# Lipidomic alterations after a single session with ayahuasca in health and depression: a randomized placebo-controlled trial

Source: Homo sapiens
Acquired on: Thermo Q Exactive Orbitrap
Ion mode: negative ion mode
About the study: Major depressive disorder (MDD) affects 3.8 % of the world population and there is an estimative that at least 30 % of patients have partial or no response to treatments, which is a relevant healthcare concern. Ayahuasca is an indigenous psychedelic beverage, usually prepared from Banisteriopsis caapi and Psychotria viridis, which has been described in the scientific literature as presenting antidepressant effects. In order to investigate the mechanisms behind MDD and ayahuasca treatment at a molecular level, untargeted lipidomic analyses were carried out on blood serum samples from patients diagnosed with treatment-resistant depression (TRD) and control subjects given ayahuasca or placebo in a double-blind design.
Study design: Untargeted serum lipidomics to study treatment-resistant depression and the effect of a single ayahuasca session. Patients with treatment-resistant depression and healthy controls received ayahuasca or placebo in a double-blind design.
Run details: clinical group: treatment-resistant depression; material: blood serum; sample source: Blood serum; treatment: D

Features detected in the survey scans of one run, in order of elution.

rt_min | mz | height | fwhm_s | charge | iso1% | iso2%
9.73 | 315.1812 | 1.2e5 | 6 | - | - | -
9.73 | 490.8729 | 1.2e5 | 4 | - | - | -
9.75 | 408.8697 | 1.6e5 | 16 | - | - | -
9.75 | 356.9649 | 1.4e5 | 5 | - | - | -
9.75 | 563.2844 | 1.2e5 | 6 | - | - | -
9.75 | 525.3093 | 9.9e4 | 13 | - | - | -
9.76 | 301.9805 | 1.1e5 | 9 | - | - | -
9.76 | 893.6107 | 1.1e5 | 6 | - | - | -
9.77 | 365.0317 | 2.0e5 | 96 | - | - | -
9.77 | 531.2840 | 1.6e5 | 6 | - | - | -
9.77 | 301.1292 | 1.4e5 | 11 | - | - | -
9.77 | 693.2471 | 1.1e5 | 4 | - | - | -
9.77 | 275.0261 | 1.1e5 | 11 | - | - | -
9.77 | 126.9871 | 9.8e4 | 7 | - | - | -
9.78 | 767.2859 | 1.4e5 | 4 | - | - | -
9.78 | 298.2467 | 1.4e5 | 14 | - | - | -
9.78 | 364.8891 | 1.3e5 | 19 | - | - | -
9.78 | 285.2703 | 1.3e5 | 4 | - | - | -
9.78 | 661.5259 | 1.3e5 | 7 | - | - | -
9.79 | 141.0228 | 2.5e5 | 11 | - | - | -
9.79 | 268.9015 | 1.6e5 | 34 | - | - | -
9.79 | 252.9787 | 1.6e5 | 17 | - | - | -
9.79 | 659.5495 | 1.5e5 | 9 | - | - | -
9.79 | 614.9841 | 1.4e5 | 17 | - | - | -
9.79 | 229.1445 | 1.2e5 | 16 | - | - | -
9.79 | 496.3393 | 1.1e5 | 7 | - | - | -
9.79 | 137.0245 | 9.9e4 | 9 | - | - | -
9.81 | 301.1656 | 1.5e5 | 23 | - | - | -
9.81 | 562.2889 | 1.3e5 | 6 | - | - | -
9.81 | 186.1135 | 1.1e5 | 14 | - | - | -
9.82 | 169.9287 | 5.7e5 | 39 | - | - | -
9.82 | 141.0109 | 2.6e5 | 5 | - | - | -
9.82 | 149.0094 | 1.6e5 | 11 | - | - | -
9.82 | 269.0131 | 1.2e5 | 16 | - | - | -
9.82 | 127.0764 | 1.2e5 | 15 | - | - | -
9.82 | 209.0042 | 9.9e4 | 7 | - | - | -
9.82 | 187.1338 | 9.7e4 | 6 | - | - | -
9.82 | 413.2206 | 9.4e4 | 4 | - | - | -
9.83 | 197.9631 | 1.9e5 | 29 | - | - | -
9.83 | 201.0768 | 1.8e5 | 38 | - | - | -
9.83 | 156.9984 | 1.6e5 | 22 | - | - | -
9.83 | 331.1763 | 1.5e5 | 20 | - | - | -
9.83 | 248.0799 | 1.3e5 | 21 | - | - | -
9.83 | 245.9969 | 1.3e5 | 11 | - | - | -
9.83 | 593.3164 | 1.2e5 | 9 | - | - | -
9.84 | 471.2913 | 1.8e5 | 11 | - | - | -
9.84 | 343.1762 | 1.5e5 | 21 | - | - | -
9.84 | 303.1450 | 1.2e5 | 6 | - | - | -
9.84 | 118.0411 | 1.1e5 | 14 | - | - | -
9.85 | 453.3949 | 1.5e5 | 12 | - | - | -
9.87 | 463.3282 | 1.4e5 | 6 | - | - | -
9.87 | 354.0136 | 1.3e5 | 12 | - | - | -
9.87 | 168.0302 | 1.1e5 | 4 | - | - | -
9.87 | 178.0955 | 9.6e4 | 4 | - | - | -
9.88 | 141.0224 | 2.6e5 | 7 | - | - | -
9.88 | 194.9887 | 1.2e5 | 8 | - | - | -
9.89 | 217.0140 | 3.9e5 | 6 | - | - | -
9.89 | 209.9689 | 2.4e5 | 15 | - | - | -
9.89 | 148.9701 | 1.8e5 | 53 | - | - | -
9.89 | 328.9589 | 1.7e5 | 29 | - | - | -
9.90 | 733.5487 | 3.8e5 | 18 | 1 | 56 | -
9.90 | 353.3424 | 3.0e5 | 20 | - | - | -
9.90 | 537.3895 | 2.3e5 | 7 | - | - | -
9.90 | 767.2861 | 1.7e5 | 4 | - | - | -
9.90 | 217.0896 | 1.7e5 | 14 | - | - | -
9.90 | 558.3026 | 1.5e5 | 8 | - | - | -
9.90 | 711.3032 | 1.5e5 | 5 | - | - | -
9.90 | 588.3056 | 1.2e5 | 6 | - | - | -
9.90 | 465.3515 | 1.2e5 | 8 | - | - | -
9.90 | 159.1025 | 1.2e5 | 11 | - | - | -
9.90 | 345.1918 | 1.1e5 | 9 | - | - | -
9.90 | 693.2479 | 1.0e5 | 6 | - | - | -
9.91 | 156.9810 | 1.5e5 | 12 | - | - | -
9.91 | 758.5784 | 1.5e5 | 6 | - | - | -
9.91 | 690.3645 | 1.3e5 | 9 | - | - | -
9.91 | 433.2445 | 1.2e5 | 6 | - | - | -
9.91 | 231.0873 | 1.2e5 | 11 | - | - | -
9.91 | 399.2019 | 1.1e5 | 12 | - | - | -
9.91 | 457.2809 | 1.0e5 | 7 | - | - | -
9.93 | 278.0007 | 1.5e5 | 9 | - | - | -
9.93 | 173.1182 | 1.4e5 | 18 | - | - | -
9.93 | 287.1141 | 1.3e5 | 9 | - | - | -
9.93 | 345.2281 | 1.2e5 | 22 | - | - | -
9.94 | 379.2521 | 2.0e5 | 25 | - | - | -
9.94 | 475.2543 | 1.5e5 | 4 | - | - | -
9.94 | 173.0454 | 1.4e5 | 13 | - | - | -
9.94 | 677.6086 | 1.4e5 | 4 | - | - | -
9.94 | 169.0169 | 1.2e5 | 14 | - | - | -
9.95 | 387.3300 | 1.5e5 | 4 | - | - | -
9.95 | 445.2589 | 1.4e5 | 8 | - | - | -
9.95 | 241.1807 | 1.2e5 | 10 | - | - | -
9.95 | 127.9965 | 1.1e5 | 6 | - | - | -
9.96 | 213.0256 | 4.0e5 | 97 | - | - | -
9.96 | 141.0111 | 2.6e5 | 6 | - | - | -
9.96 | 664.3801 | 2.1e5 | 10 | - | - | -
9.96 | 113.0608 | 1.9e5 | 25 | - | - | -
9.96 | 403.1968 | 1.2e5 | 9 | - | - | -
9.96 | 551.3626 | 1.1e5 | 4 | - | - | -
9.97 | 355.9778 | 1.2e5 | 5 | - | - | -
10.00 | 562.2893 | 1.8e5 | 10 | - | - | -
10.00 | 503.2860 | 1.5e5 | 4 | - | - | -
10.00 | 209.0672 | 1.3e5 | 9 | - | - | -
10.01 | 842.5823 | 3.2e5 | 14 | - | - | -
10.01 | 568.3555 | 2.0e5 | 17 | - | - | -
10.01 | 661.3473 | 1.5e5 | 4 | - | - | -
10.01 | 853.5895 | 1.3e5 | 4 | - | - | -
10.01 | 304.9641 | 1.3e5 | 11 | - | - | -
10.02 | 392.9053 | 1.8e5 | 14 | - | - | -
10.02 | 393.2675 | 1.4e5 | 6 | - | - | -
10.03 | 202.0292 | 2.9e5 | 4 | - | - | -
10.03 | 396.9829 | 2.1e5 | 47 | - | - | -
10.03 | 418.9130 | 2.0e5 | 8 | - | - | -
10.03 | 287.9116 | 1.8e5 | 12 | - | - | -
10.03 | 285.2708 | 1.8e5 | 14 | - | - | -
10.03 | 118.9182 | 1.5e5 | 10 | - | - | -
10.03 | 276.9431 | 1.5e5 | 5 | - | - | -
10.03 | 285.1344 | 1.4e5 | 15 | - | - | -
10.03 | 221.0666 | 1.3e5 | 6 | - | - | -
10.03 | 469.3120 | 1.2e5 | 3 | - | - | -
10.05 | 211.1339 | 2.1e5 | 34 | - | - | -
10.05 | 303.1449 | 1.4e5 | 8 | - | - | -
10.05 | 428.9148 | 1.4e5 | 7 | - | - | -
10.05 | 257.2399 | 1.2e5 | 7 | - | - | -
10.05 | 412.9505 | 1.2e5 | 6 | - | - | -
10.05 | 465.5749 | 1.1e5 | 6 | - | - | -
10.06 | 467.2862 | 2.7e5 | 16 | - | - | -
10.06 | 141.0226 | 2.3e5 | 9 | - | - | -
10.06 | 315.1811 | 1.6e5 | 6 | - | - | -
10.06 | 363.2026 | 1.2e5 | 4 | - | - | -
10.07 | 299.1866 | 1.1e5 | 9 | - | - | -
10.08 | 135.0451 | 2.3e5 | 38 | - | - | -
10.08 | 149.0094 | 1.7e5 | 8 | - | - | -
10.08 | 301.0778 | 1.7e5 | 29 | - | - | -
10.08 | 276.9313 | 1.5e5 | 27 | - | - | -
10.08 | 364.8890 | 1.5e5 | 14 | - | - | -
10.09 | 512.3272 | 2.4e5 | 5 | - | - | -
10.09 | 199.1337 | 1.5e5 | 5 | - | - | -
10.09 | 487.2909 | 1.3e5 | 5 | - | - | -
10.11 | 355.0107 | 3.8e5 | 31 | - | - | -
10.11 | 733.5660 | 3.0e5 | 6 | - | - | -
10.11 | 473.2804 | 2.8e5 | 18 | - | - | -
10.11 | 369.3009 | 2.7e5 | 21 | - | - | -
10.11 | 361.1869 | 2.2e5 | 19 | - | - | -
10.11 | 112.9823 | 2.2e5 | 4 | - | - | -
10.11 | 463.3279 | 1.9e5 | 8 | - | - | -
10.11 | 445.2435 | 1.7e5 | 14 | - | - | -
10.11 | 317.1968 | 1.6e5 | 4 | - | - | -
10.11 | 766.3434 | 1.5e5 | 6 | - | - | -
10.11 | 371.1704 | 1.5e5 | 14 | - | - | -
10.11 | 301.9805 | 1.4e5 | 5 | - | - | -
10.12 | 766.2881 | 4.2e5 | 6 | - | - | -
10.12 | 681.3015 | 3.7e5 | 7 | - | - | -
10.12 | 285.2072 | 2.5e5 | 17 | - | - | -
10.12 | 327.2540 | 2.5e5 | 30 | - | - | -
10.12 | 401.2181 | 2.4e5 | 22 | - | - | -
10.12 | 375.1660 | 2.3e5 | 25 | - | - | -
10.12 | 357.1919 | 2.3e5 | 23 | - | - | -
10.12 | 521.2780 | 2.3e5 | 4 | - | - | -
10.12 | 391.3058 | 2.2e5 | 10 | - | - | -
10.12 | 490.2504 | 2.2e5 | 8 | - | - | -
10.12 | 345.1554 | 2.1e5 | 18 | - | - | -
10.12 | 665.5826 | 1.9e5 | 8 | - | - | -
10.12 | 419.2287 | 1.9e5 | 11 | - | - | -
10.12 | 677.6086 | 1.9e5 | 7 | - | - | -
10.12 | 255.9488 | 1.8e5 | 24 | - | - | -
10.12 | 124.8470 | 1.5e5 | 11 | - | - | -
10.12 | 227.1289 | 1.4e5 | 13 | - | - | -
10.13 | 447.3334 | 5.4e5 | 22 | - | - | -
10.13 | 803.2620 | 5.4e5 | 10 | 1 | 71 | 38
10.13 | 715.2862 | 4.5e5 | 6 | 1 | 65 | -
10.13 | 561.3259 | 3.4e5 | 12 | - | - | -
10.13 | 653.5830 | 3.0e5 | 7 | - | - | -
10.13 | 377.0038 | 2.7e5 | 16 | - | - | -
10.13 | 243.1237 | 2.4e5 | 33 | - | - | -
10.13 | 619.5671 | 2.3e5 | 10 | - | - | -
10.13 | 509.3160 | 2.3e5 | 6 | - | - | -
10.13 | 433.2082 | 2.3e5 | 5 | - | - | -
10.13 | 217.1081 | 2.3e5 | 16 | - | - | -
10.13 | 280.9741 | 2.2e5 | 24 | - | - | -
10.13 | 375.2025 | 2.2e5 | 22 | - | - | -
10.13 | 531.2845 | 2.1e5 | 11 | - | - | -
10.13 | 769.3168 | 2.1e5 | 16 | - | - | -
10.13 | 411.3481 | 2.0e5 | 8 | - | - | -
10.13 | 651.2465 | 2.0e5 | 6 | - | - | -
10.13 | 375.2384 | 1.8e5 | 5 | - | - | -
10.13 | 239.1288 | 1.7e5 | 22 | - | - | -
10.13 | 271.1914 | 1.7e5 | 5 | - | - | -
10.13 | 255.1238 | 1.5e5 | 15 | - | - | -
10.14 | 595.2754 | 3.9e5 | 6 | - | - | -
10.14 | 373.1866 | 3.5e5 | 14 | - | - | -
10.14 | 228.0453 | 3.1e5 | 29 | - | - | -
10.14 | 415.2335 | 3.0e5 | 11 | - | - | -
10.14 | 287.0446 | 2.6e5 | 25 | - | - | -
10.14 | 698.3293 | 2.4e5 | 4 | - | - | -
10.14 | 387.2026 | 2.3e5 | 20 | - | - | -
10.14 | 829.2845 | 2.3e5 | 6 | - | - | -
10.14 | 298.2466 | 2.1e5 | 10 | - | - | -
10.14 | 257.1032 | 2.1e5 | 32 | - | - | -
10.14 | 825.3081 | 2.0e5 | 5 | - | - | -
10.14 | 617.2677 | 1.9e5 | 9 | - | - | -
10.14 | 662.5283 | 1.9e5 | 6 | - | - | -
10.14 | 669.2580 | 1.6e5 | 3 | - | - | -
10.14 | 226.1451 | 1.4e5 | 4 | - | - | -
10.14 | 465.5770 | 1.3e5 | 5 | - | - | -
10.15 | 137.0274 | 4.5e5 | 8 | - | - | -
10.15 | 437.0252 | 3.1e5 | 18 | - | - | -
10.15 | 301.1657 | 3.0e5 | 25 | - | - | -
10.15 | 711.3040 | 2.5e5 | 11 | - | - | -
10.15 | 646.3298 | 2.3e5 | 3 | - | - | -
10.15 | 325.3111 | 2.2e5 | 19 | - | - | -
10.15 | 229.1079 | 2.0e5 | 21 | - | - | -
10.15 | 363.0423 | 1.9e5 | 14 | - | - | -
10.15 | 331.1763 | 1.8e5 | 5 | - | - | -
10.16 | 802.2644 | 5.7e5 | 9 | - | - | -
10.16 | 621.5823 | 3.0e5 | 14 | - | - | -
10.16 | 538.3059 | 2.6e5 | 6 | - | - | -
10.16 | 448.3353 | 2.3e5 | 8 | - | - | -
10.16 | 259.1187 | 2.2e5 | 11 | - | - | -
10.16 | 333.1555 | 1.7e5 | 9 | - | - | -
10.16 | 213.0154 | 1.7e5 | 17 | - | - | -
10.16 | 693.2474 | 1.4e5 | 6 | - | - | -
10.16 | 299.1866 | 1.3e5 | 3 | - | - | -
10.18 | 202.9968 | 1.8e5 | 4 | - | - | -
10.18 | 389.1817 | 1.7e5 | 21 | - | - | -
10.18 | 415.1974 | 1.7e5 | 9 | - | - | -
10.18 | 301.0777 | 1.4e5 | 4 | - | - | -
10.19 | 217.0137 | 3.6e5 | 6 | - | - | -
10.19 | 294.1791 | 1.8e5 | 9 | - | - | -
10.19 | 545.0148 | 1.7e5 | 3 | - | - | -
10.19 | 465.3516 | 1.5e5 | 11 | - | - | -
10.20 | 471.2807 | 2.7e5 | 6 | - | - | -
10.21 | 173.0453 | 2.3e5 | 5 | - | - | -
10.21 | 341.1961 | 2.2e5 | 12 | - | - | -
10.21 | 101.0608 | 2.1e5 | 7 | - | - | -
10.21 | 239.1285 | 1.9e5 | 7 | - | - | -
10.22 | 146.0247 | 2.1e5 | 8 | - | - | -
10.22 | 475.2547 | 1.7e5 | 4 | - | - | -
10.24 | 409.4048 | 3.7e5 | 13 | - | - | -
10.24 | 209.9692 | 1.9e5 | 4 | - | - | -
10.24 | 521.2786 | 1.8e5 | 4 | - | - | -
10.25 | 501.4162 | 5.1e5 | 4 | - | - | -
10.25 | 762.5994 | 1.8e5 | 7 | - | - | -
10.25 | 300.2625 | 1.8e5 | 3 | - | - | -
10.25 | 371.1706 | 1.5e5 | 5 | - | - | -
10.26 | 137.0274 | 5.8e5 | 8 | - | - | -
10.26 | 271.1189 | 2.9e5 | 30 | - | - | -
10.26 | 689.3083 | 1.7e5 | 4 | - | - | -
10.26 | 269.0130 | 1.6e5 | 6 | - | - | -
10.27 | 141.0224 | 3.4e5 | 16 | - | - | -
10.27 | 449.0979 | 2.3e5 | 29 | - | - | -
10.27 | 866.5910 | 1.5e5 | 4 | - | - | -
10.28 | 423.4207 | 5.0e5 | 21 | - | - | -
10.28 | 465.3352 | 3.3e5 | 14 | - | - | -
10.28 | 547.2616 | 2.6e5 | 17 | - | - | -
10.28 | 241.1445 | 2.1e5 | 18 | - | - | -
10.28 | 750.3029 | 1.6e5 | 9 | - | - | -
10.28 | 364.8887 | 1.6e5 | 8 | - | - | -
10.29 | 665.6091 | 2.2e5 | 13 | - | - | -
10.29 | 224.0232 | 1.8e5 | 6 | - | - | -
10.29 | 201.0768 | 1.7e5 | 4 | - | - | -
10.31 | 397.9310 | 2.5e5 | 9 | - | - | -
10.31 | 490.8188 | 2.3e5 | 10 | - | - | -
10.31 | 819.3126 | 2.1e5 | 17 | - | - | -
10.32 | 380.0327 | 3.9e5 | 71 | - | - | -
10.32 | 389.0765 | 3.8e5 | 42 | - | - | -
10.32 | 300.9121 | 3.1e5 | 4 | - | - | -
10.32 | 767.2854 | 3.0e5 | 16 | - | - | -
10.32 | 431.2286 | 3.0e5 | 25 | - | - | -
10.32 | 228.2049 | 2.7e5 | 24 | - | - | -
10.32 | 538.3059 | 2.5e5 | 9 | - | - | -
10.32 | 141.0615 | 1.8e5 | 38 | - | - | -
10.32 | 156.9984 | 1.8e5 | 11 | - | - | -
10.32 | 435.8611 | 1.7e5 | 5 | - | - | -
10.33 | 235.9535 | 2.9e5 | 14 | - | - | -
10.33 | 209.9341 | 2.7e5 | 21 | - | - | -
10.33 | 185.1183 | 2.7e5 | 15 | - | - | -
10.33 | 264.1605 | 2.4e5 | 24 | - | - | -
10.33 | 112.9823 | 1.6e5 | 8 | - | - | -
10.34 | 922.5789 | 3.4e5 | 14 | - | - | -
10.34 | 300.0805 | 3.1e5 | 11 | - | - | -
10.34 | 157.0506 | 2.3e5 | 21 | - | - | -
10.34 | 510.9183 | 2.2e5 | 9 | - | - | -
10.34 | 287.9115 | 2.0e5 | 11 | - | - | -
10.34 | 424.4246 | 1.9e5 | 10 | - | - | -
10.35 | 217.0138 | 5.0e5 | 5 | - | - | -
10.35 | 412.9504 | 4.3e5 | 47 | - | - | -
10.35 | 563.2824 | 3.0e5 | 6 | - | - | -
10.35 | 478.9855 | 2.9e5 | 11 | - | - | -
10.35 | 180.0666 | 2.6e5 | 21 | - | - | -
10.35 | 299.1497 | 2.4e5 | 29 | - | - | -
10.35 | 471.2799 | 2.3e5 | 4 | - | - | -
10.37 | 567.3779 | 2.6e5 | 12 | - | - | -
10.38 | 465.2633 | 2.7e5 | 22 | - | - | -
10.38 | 242.1760 | 2.3e5 | 4 | - | - | -
10.38 | 290.8834 | 2.1e5 | 12 | - | - | -
10.38 | 126.9050 | 1.8e5 | 6 | - | - | -
10.39 | 474.8537 | 5.8e5 | 31 | - | - | -
10.39 | 158.1267 | 4.7e5 | 7 | - | - | -
10.39 | 216.9944 | 4.6e5 | 4 | - | - | -
10.39 | 472.9169 | 4.2e5 | 28 | - | - | -
10.39 | 973.7837 | 3.9e5 | 6 | - | - | -
10.39 | 338.9134 | 2.9e5 | 21 | - | - | -
10.39 | 275.9711 | 2.2e5 | 6 | - | - | -
10.39 | 465.0402 | 1.9e5 | 12 | - | - | -
10.40 | 155.9469 | 5.3e5 | 33 | - | - | -
10.40 | 478.9338 | 4.2e5 | 46 | - | - | -
10.40 | 316.9242 | 3.9e5 | 25 | - | - | -
10.40 | 442.9798 | 3.5e5 | 42 | - | - | -
10.40 | 330.9471 | 3.0e5 | 11 | - | - | -
10.40 | 469.3113 | 2.8e5 | 21 | - | - | -
10.40 | 178.9783 | 2.6e5 | 9 | - | - | -
10.40 | 376.8915 | 2.5e5 | 6 | - | - | -
10.40 | 200.9451 | 2.4e5 | 21 | - | - | -
10.40 | 378.9853 | 2.2e5 | 5 | - | - | -
10.42 | 592.9215 | 3.1e5 | 5 | - | - | -
10.42 | 437.2763 | 2.8e5 | 35 | - | - | -
10.42 | 254.9067 | 2.7e5 | 11 | - | - | -
10.42 | 494.9405 | 2.0e5 | 10 | - | - | -
10.43 | 174.9546 | 5.9e5 | 43 | - | - | -
10.43 | 517.2998 | 5.9e5 | 18 | - | - | -
10.43 | 598.3512 | 4.4e5 | 18 | - | - | -
10.43 | 373.0104 | 3.9e5 | 40 | - | - | -
10.43 | 711.3428 | 3.8e5 | 18 | - | - | -
10.43 | 765.3407 | 3.6e5 | 17 | - | - | -
10.43 | 298.1563 | 3.0e5 | 14 | - | - | -
10.43 | 556.8565 | 2.6e5 | 15 | - | - | -
10.43 | 301.0107 | 2.4e5 | 8 | - | - | -
10.43 | 464.0160 | 2.2e5 | 11 | - | - | -
10.43 | 276.9585 | 1.6e5 | 3 | - | - | -
10.44 | 496.8903 | 3.8e5 | 33 | - | - | -
10.44 | 407.2824 | 3.6e5 | 21 | - | - | -
10.44 | 332.8838 | 3.1e5 | 20 | - | - | -
10.44 | 494.8283 | 2.8e5 | 8 | - | - | -
10.44 | 719.6557 | 2.6e5 | 7 | - | - | -
10.44 | 350.9476 | 2.5e5 | 8 | - | - | -
10.44 | 328.9590 | 2.5e5 | 19 | - | - | -
10.44 | 259.1551 | 2.3e5 | 34 | - | - | -
10.44 | 217.1080 | 2.2e5 | 9 | - | - | -
10.44 | 245.1032 | 1.9e5 | 12 | - | - | -
10.44 | 595.2775 | 1.8e5 | 6 | - | - | -
10.45 | 768.3154 | 5.9e5 | 12 | 1 | 61 | -
10.45 | 659.3708 | 4.4e5 | 22 | - | - | -
10.45 | 535.3857 | 4.4e5 | 31 | - | - | -
10.45 | 695.6300 | 4.1e5 | 6 | - | - | -
10.45 | 572.8765 | 3.9e5 | 36 | - | - | -
10.45 | 483.0018 | 2.9e5 | 8 | - | - | -
10.45 | 766.3422 | 2.9e5 | 15 | - | - | -
10.45 | 203.0295 | 2.6e5 | 34 | - | - | -
10.45 | 393.2679 | 2.4e5 | 21 | - | - | -
10.45 | 375.2031 | 2.0e5 | 6 | - | - | -
10.46 | 643.3554 | 4.4e5 | 25 | - | - | -
10.46 | 209.0043 | 3.5e5 | 36 | - | - | -
10.46 | 290.8835 | 3.3e5 | 38 | - | - | -
10.46 | 686.5691 | 3.2e5 | 23 | - | - | -
10.46 | 650.7987 | 2.7e5 | 5 | - | - | -
10.46 | 468.8362 | 2.4e5 | 10 | - | - | -
10.46 | 403.1969 | 2.3e5 | 6 | - | - | -
10.46 | 325.3111 | 2.2e5 | 5 | - | - | -
10.47 | 336.9642 | 5.8e5 | 49 | - | - | -
10.47 | 490.8731 | 5.7e5 | 30 | - | - | -
10.47 | 603.2514 | 4.9e5 | 15 | - | - | -
10.47 | 304.9642 | 3.3e5 | 30 | - | - | -
10.47 | 471.2808 | 3.2e5 | 6 | - | - | -
10.47 | 216.0043 | 2.9e5 | 25 | - | - | -
10.47 | 767.2869 | 2.5e5 | 6 | - | - | -
10.48 | 689.5575 | 5.9e5 | 41 | - | - | -
10.48 | 483.2633 | 5.7e5 | 38 | - | - | -
10.48 | 688.3117 | 5.4e5 | 11 | - | - | -
10.48 | 661.3471 | 5.2e5 | 12 | - | - | -
10.48 | 547.2955 | 4.1e5 | 12 | - | - | -
10.48 | 156.9441 | 3.9e5 | 25 | - | - | -
10.48 | 294.8883 | 3.9e5 | 35 | - | - | -
10.48 | 804.2608 | 3.9e5 | 4 | - | - | -
10.48 | 353.9294 | 3.7e5 | 38 | - | - | -
10.48 | 317.1605 | 3.4e5 | 33 | - | - | -
10.48 | 235.9535 | 3.0e5 | 14 | - | - | -
10.48 | 327.2538 | 2.6e5 | 5 | - | - | -
10.48 | 216.9181 | 2.5e5 | 43 | - | - | -
10.48 | 283.1916 | 2.5e5 | 33 | - | - | -
10.50 | 238.9895 | 5.7e5 | 37 | - | - | -
10.50 | 547.3125 | 5.5e5 | 35 | - | - | -
10.50 | 255.9488 | 4.4e5 | 32 | - | - | -
10.50 | 336.9519 | 4.0e5 | 41 | - | - | -
10.50 | 596.5257 | 3.3e5 | 3 | - | - | -
10.50 | 418.9546 | 3.1e5 | 16 | - | - | -
10.50 | 495.3365 | 2.4e5 | 5 | - | - | -
10.50 | 124.8492 | 2.1e5 | 13 | - | - | -
10.50 | 354.9253 | 1.9e5 | 9 | - | - | -
10.51 | 663.6294 | 4.0e5 | 13 | - | - | -
10.51 | 183.0330 | 3.7e5 | 26 | - | - | -
10.51 | 563.2758 | 3.4e5 | 7 | - | - | -
10.51 | 328.8847 | 3.3e5 | 11 | - | - | -
10.51 | 360.0172 | 2.9e5 | 7 | - | - | -
10.51 | 364.8893 | 2.7e5 | 4 | - | - | -
10.51 | 124.8478 | 1.9e5 | 28 | - | - | -
10.52 | 392.9053 | 5.2e5 | 16 | - | - | -
10.52 | 537.6815 | 1.8e5 | 3 | - | - | -
10.53 | 547.2612 | 3.6e5 | 12 | - | - | -
10.53 | 350.8501 | 3.5e5 | 39 | - | - | -
10.53 | 300.9120 | 3.3e5 | 23 | - | - | -
